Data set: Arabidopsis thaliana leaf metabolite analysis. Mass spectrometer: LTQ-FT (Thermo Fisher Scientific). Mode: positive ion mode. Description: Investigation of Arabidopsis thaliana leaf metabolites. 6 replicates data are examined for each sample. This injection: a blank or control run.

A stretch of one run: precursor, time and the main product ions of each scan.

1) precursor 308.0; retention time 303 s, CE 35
280.0 100
244.0 89
266.0 58
202.0 28
245.0 23
281.1 11
209.2 11
175.1 10
208.2 7
267.1 4
216.1 4
238.0 3
180.2 3
223.1 2
246.2 2
210.0 2

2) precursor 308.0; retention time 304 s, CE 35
280.0 100
244.0 99
265.9 59
202.0 36
245.1 25
175.0 13
281.0 12
209.1 11
208.1 9
267.0 4
203.1 4
246.1 3
238.0 2
223.0 2

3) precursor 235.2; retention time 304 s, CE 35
86.2 100
87.2 4

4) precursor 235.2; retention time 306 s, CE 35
86.2 100
87.2 6

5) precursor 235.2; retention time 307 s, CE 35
86.2 100
87.3 5

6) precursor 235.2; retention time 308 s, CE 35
86.2 100
87.3 6

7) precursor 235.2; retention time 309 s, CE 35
86.2 100
87.3 5

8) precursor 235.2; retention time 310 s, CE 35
86.2 100
87.3 6

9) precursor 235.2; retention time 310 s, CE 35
86.2 100
87.2 5

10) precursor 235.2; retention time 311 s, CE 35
86.2 100
87.3 7

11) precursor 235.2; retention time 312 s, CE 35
86.3 100
87.2 6

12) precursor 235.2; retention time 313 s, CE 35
86.2 100
87.3 5

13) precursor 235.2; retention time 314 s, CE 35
86.2 100
87.3 6

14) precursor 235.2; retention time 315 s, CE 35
86.2 100
87.3 5

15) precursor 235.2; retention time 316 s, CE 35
86.2 100
87.2 5

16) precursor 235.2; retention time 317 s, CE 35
86.2 100
87.2 4

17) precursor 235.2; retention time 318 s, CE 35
86.2 100
87.3 6

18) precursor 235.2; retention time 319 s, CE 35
86.2 100
87.2 6

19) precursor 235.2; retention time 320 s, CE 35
86.2 100
87.3 5

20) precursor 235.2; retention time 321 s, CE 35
86.2 100
87.3 5

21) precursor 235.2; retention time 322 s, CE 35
86.2 100
87.3 5

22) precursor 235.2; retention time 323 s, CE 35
86.2 100
87.3 5

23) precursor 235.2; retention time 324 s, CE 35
86.2 100
87.2 6

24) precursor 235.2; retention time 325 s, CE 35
86.2 100
87.3 4

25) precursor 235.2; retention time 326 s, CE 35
86.2 100
87.3 7

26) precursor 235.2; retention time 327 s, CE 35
86.2 100
87.3 5

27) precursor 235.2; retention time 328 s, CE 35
86.2 100
87.2 6

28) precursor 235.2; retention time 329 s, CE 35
86.2 100
87.3 6

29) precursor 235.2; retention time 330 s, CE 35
86.2 100
87.3 6

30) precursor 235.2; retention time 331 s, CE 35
86.2 100
87.3 5

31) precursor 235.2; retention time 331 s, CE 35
86.2 100
87.2 5

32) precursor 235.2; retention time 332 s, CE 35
86.2 100
87.3 7

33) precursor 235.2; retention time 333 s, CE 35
86.2 100
87.3 7

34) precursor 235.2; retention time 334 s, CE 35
86.2 100
87.3 4

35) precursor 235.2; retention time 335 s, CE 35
86.2 100
87.2 5

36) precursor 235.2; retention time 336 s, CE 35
86.2 100
87.3 5

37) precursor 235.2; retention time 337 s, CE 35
86.2 100
87.3 6

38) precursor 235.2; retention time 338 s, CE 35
86.2 100
87.3 4

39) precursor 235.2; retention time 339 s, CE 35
86.2 100
87.3 5

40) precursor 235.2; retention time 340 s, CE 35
86.2 100
87.3 7

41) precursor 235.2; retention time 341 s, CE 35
86.2 100
87.3 6

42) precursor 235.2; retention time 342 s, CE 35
86.2 100
87.3 5

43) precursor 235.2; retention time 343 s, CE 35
86.3 100
87.3 6

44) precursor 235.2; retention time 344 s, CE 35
86.2 100
87.3 6

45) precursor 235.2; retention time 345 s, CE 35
86.2 100
87.3 6

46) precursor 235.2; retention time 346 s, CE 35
86.2 100
87.2 5

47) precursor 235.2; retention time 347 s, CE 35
86.2 100
87.4 5

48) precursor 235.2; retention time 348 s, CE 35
86.2 100
87.3 6

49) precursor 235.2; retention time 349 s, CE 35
86.2 100
87.3 6

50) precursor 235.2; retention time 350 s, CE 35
86.2 100
87.3 5

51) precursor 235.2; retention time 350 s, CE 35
86.2 100
87.3 4
